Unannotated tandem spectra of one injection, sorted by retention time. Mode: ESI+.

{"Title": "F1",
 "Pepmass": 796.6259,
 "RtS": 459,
 "ms2": [[184.052,100],[104.076,15],[796.618,9],[185.056,7],[132.075,6],[737.500,3],[737.546,3]]}

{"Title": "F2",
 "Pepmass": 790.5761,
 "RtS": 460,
 "ms2": [[731.500,100],[184.052,95],[790.576,71],[732.502,55],[146.957,33],[607.504,24],[788.602,21],[585.522,17],[86.063,14],[733.516,12],[586.530,12],[609.513,10],[608.508,7],[735.532,6],[587.537,6],[737.552,5],[104.076,5],[99.087,5],[186.058,5],[787.601,4],[85.069,4],[764.554,4]]}

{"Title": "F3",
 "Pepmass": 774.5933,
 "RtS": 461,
 "ms2": [[184.052,100],[774.592,43],[104.077,9],[185.057,8],[132.075,4]]}

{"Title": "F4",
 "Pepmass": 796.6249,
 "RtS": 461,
 "ms2": [[184.052,100],[104.077,18],[132.074,10],[796.621,9],[185.056,6],[737.544,3]]}

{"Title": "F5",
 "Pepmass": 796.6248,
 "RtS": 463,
 "ms2": [[184.052,100],[104.076,13],[796.624,10],[132.076,8],[185.056,5],[737.548,3]]}

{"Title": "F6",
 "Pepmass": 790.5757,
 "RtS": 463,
 "ms2": [[184.052,100],[731.503,94],[790.575,61],[732.504,52],[788.607,27],[146.957,26],[607.503,23],[733.510,15],[585.522,12],[787.606,12],[86.063,11],[608.510,6],[735.532,6],[586.529,5],[609.508,5],[185.059,5],[104.078,4],[401.240,4],[703.537,4],[437.171,4],[81.034,3],[113.104,3]]}

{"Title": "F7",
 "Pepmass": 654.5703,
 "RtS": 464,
 "ms2": [[654.566,100],[652.552,25],[339.244,21],[84.996,12],[341.199,12],[339.183,9],[534.523,9],[278.270,6],[275.245,6],[532.501,6],[340.243,5],[337.166,5],[516.516,4],[492.380,4],[123.088,4],[262.242,4],[109.074,4],[276.255,4],[99.014,4],[219.188,4],[144.075,4],[83.052,3]]}

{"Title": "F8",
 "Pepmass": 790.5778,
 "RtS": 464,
 "ms2": [[184.052,100],[731.499,71],[790.577,45],[732.506,37],[146.958,26],[585.524,20],[607.504,19],[788.611,14],[733.510,14],[608.508,11],[86.063,9],[735.529,5],[132.077,4],[787.592,4],[196.048,4],[609.510,4],[129.039,3],[85.068,3],[788.540,3],[551.501,3],[786.590,3]]}

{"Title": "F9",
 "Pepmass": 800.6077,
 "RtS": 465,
 "ms2": [[800.607,100],[184.052,32],[104.076,21],[132.075,8],[185.056,4],[178.085,2],[797.625,2],[798.633,2],[105.081,1],[86.063,1]]}

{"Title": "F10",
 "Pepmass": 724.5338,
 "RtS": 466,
 "ms2": [[361.265,100],[362.271,31],[104.077,28],[184.051,22],[119.058,15],[279.254,14],[203.158,13],[364.257,13],[132.075,12],[133.076,10],[583.507,10],[178.085,8],[189.143,8],[185.057,7],[121.073,7],[91.020,7],[221.157,7],[280.258,6],[518.492,6],[538.476,6],[129.042,6],[171.096,6]]}

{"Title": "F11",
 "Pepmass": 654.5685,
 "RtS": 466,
 "ms2": [[654.567,100],[652.553,25],[339.241,15],[84.995,13],[339.182,12],[341.197,7],[534.525,7],[514.500,4],[516.507,4],[123.093,4],[257.232,4],[158.941,3],[125.070,3],[217.176,3],[237.203,3],[518.488,3],[355.184,3],[95.055,3],[238.206,2],[241.125,2],[262.238,2],[255.142,2]]}

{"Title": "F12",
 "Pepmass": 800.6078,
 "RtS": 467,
 "ms2": [[800.607,100],[184.052,30],[104.077,20],[132.075,9],[185.056,3],[178.086,3],[798.644,2],[797.626,2],[86.064,1],[105.080,1],[472.361,1],[544.360,1]]}

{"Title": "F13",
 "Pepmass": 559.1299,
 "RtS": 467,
 "ms2": [[559.130,100],[225.041,1],[283.036,1],[357.061,1],[465.360,1],[73.010,1],[262.910,1],[479.243,1],[161.112,1],[405.271,1],[223.060,1],[467.331,1],[268.986,1]]}

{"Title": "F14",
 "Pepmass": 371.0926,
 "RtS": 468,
 "ms2": [[284.997,100],[266.986,70],[299.051,46],[73.012,37],[268.968,27],[369.193,24],[167.033,19],[286.000,17],[281.036,15],[283.021,15],[286.994,14],[91.021,14],[303.011,12],[269.967,12],[300.046,12],[355.064,12],[267.982,10],[301.047,7],[250.951,7],[157.080,7],[282.041,7],[225.026,7]]}

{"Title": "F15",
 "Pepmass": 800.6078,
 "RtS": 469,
 "ms2": [[800.608,100],[184.052,31],[104.076,18],[132.075,9],[797.624,2],[185.056,2],[178.086,2],[798.631,1],[472.363,1]]}

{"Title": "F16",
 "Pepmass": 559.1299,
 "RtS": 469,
 "ms2": [[559.128,100],[301.052,1],[300.046,1],[358.056,1],[317.208,1],[357.059,1]]}

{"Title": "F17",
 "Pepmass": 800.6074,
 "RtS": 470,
 "ms2": [[800.607,100],[184.052,30],[104.076,23],[132.075,8],[185.056,2],[797.628,2],[178.084,2],[798.634,2],[544.362,1],[472.360,1],[105.079,1],[86.064,1]]}

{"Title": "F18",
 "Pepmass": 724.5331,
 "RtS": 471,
 "ms2": [[361.266,100],[104.076,42],[364.253,36],[184.052,36],[362.268,34],[279.254,23],[583.510,20],[203.159,16],[537.484,14],[266.273,13],[406.320,11],[269.216,10],[132.075,10],[107.054,9],[438.278,8],[171.092,8],[145.079,8],[147.093,8],[91.022,7],[584.518,7],[135.090,6],[178.088,6]]}

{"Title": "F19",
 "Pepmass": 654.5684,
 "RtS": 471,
 "ms2": [[654.568,100],[339.245,18],[652.549,14],[84.995,10],[341.200,8],[144.077,6],[339.182,6],[257.234,5],[237.206,5],[516.513,5],[278.270,4],[514.495,4],[219.190,4],[262.234,4],[534.522,4],[280.253,3],[340.245,3],[342.202,3],[121.072,3],[398.323,3],[355.177,2],[99.013,2]]}

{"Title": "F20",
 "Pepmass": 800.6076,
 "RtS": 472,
 "ms2": [[800.608,100],[184.052,28],[104.076,20],[132.074,8],[185.055,3],[797.635,2],[178.084,2],[798.633,2],[472.359,1],[133.078,1],[544.361,1],[105.078,1]]}

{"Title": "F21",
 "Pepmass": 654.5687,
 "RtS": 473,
 "ms2": [[654.569,100],[339.241,16],[84.995,16],[652.549,16],[339.181,13],[341.199,6],[516.514,5],[340.247,5],[237.208,5],[144.079,4],[534.520,4],[532.515,3],[398.326,3],[278.271,3],[297.195,3],[257.228,2],[137.104,2],[262.238,2],[399.322,2],[652.490,2],[239.216,2],[219.192,2]]}

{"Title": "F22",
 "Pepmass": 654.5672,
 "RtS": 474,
 "ms2": [[654.566,100],[339.242,12],[341.196,9],[84.995,7],[652.552,6],[283.179,4],[339.179,3],[516.508,3],[340.185,3],[269.158,3],[398.319,3],[257.232,3],[340.244,3],[534.517,3],[219.192,3],[237.205,2],[514.502,2],[276.256,2],[278.278,2],[85.068,2],[342.205,2],[532.506,2]]}

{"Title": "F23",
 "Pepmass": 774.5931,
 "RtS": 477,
 "ms2": [[184.052,100],[774.591,83],[104.076,13],[185.056,7],[132.075,5]]}

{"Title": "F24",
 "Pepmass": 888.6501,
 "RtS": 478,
 "ms2": [[888.651,100],[520.506,42],[104.076,38],[701.611,38],[184.052,34],[482.356,29],[502.494,23],[510.387,22],[886.628,21],[702.607,17],[368.040,12],[375.281,10],[518.487,10],[870.635,10],[511.399,9],[483.358,9],[521.512,9],[703.615,8],[587.543,8],[264.251,8],[464.344,8],[503.509,7]]}

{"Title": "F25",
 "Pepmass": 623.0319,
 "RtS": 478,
 "ms2": [[623.032,100],[540.004,86],[477.985,30],[558.017,28],[393.962,18],[475.990,18],[455.984,16],[415.968,13],[413.970,12],[331.943,11],[541.009,9],[289.929,8],[351.950,7],[395.958,5],[478.985,4],[457.977,4],[329.947,4],[333.941,4],[269.922,4],[287.935,4]]}

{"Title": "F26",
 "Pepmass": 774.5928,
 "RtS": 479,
 "ms2": [[184.052,100],[774.592,82],[104.076,12],[185.055,7],[132.075,5]]}

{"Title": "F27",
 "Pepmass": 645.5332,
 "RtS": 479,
 "ms2": [[522.520,100],[502.496,80],[520.505,77],[518.490,73],[500.480,73],[264.254,70],[262.239,40],[503.500,37],[280.249,33],[521.508,30],[501.482,29],[523.524,27],[519.494,24],[265.257,13],[263.244,9],[504.506,9],[256.248,6],[126.005,6],[325.200,5],[281.251,5],[245.209,5],[327.216,4]]}

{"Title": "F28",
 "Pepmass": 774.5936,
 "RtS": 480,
 "ms2": [[184.052,100],[774.591,80],[104.076,18],[185.056,7],[132.075,5]]}

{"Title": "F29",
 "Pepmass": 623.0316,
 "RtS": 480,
 "ms2": [[623.031,100],[540.004,79],[477.985,32],[558.016,28],[393.963,19],[475.989,19],[455.983,15],[415.965,11],[331.943,10],[541.003,10],[413.971,10],[351.950,7],[289.930,6],[457.977,5],[478.986,4],[353.946,4],[395.960,3]]}

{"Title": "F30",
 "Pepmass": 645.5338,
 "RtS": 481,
 "ms2": [[522.522,100],[502.495,90],[518.489,69],[264.254,66],[520.505,66],[500.479,58],[280.251,43],[262.238,41],[521.513,35],[523.525,29],[503.499,25],[501.483,24],[519.494,22],[504.504,12],[263.240,8],[265.257,7],[121.073,7],[281.254,6],[256.249,5],[81.036,5],[627.520,5],[126.004,4]]}

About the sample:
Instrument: maXis
Run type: blank
Method: C18 reverse phase, ESI positive, maXis
Project: Sarcophyton coral samples from Palau
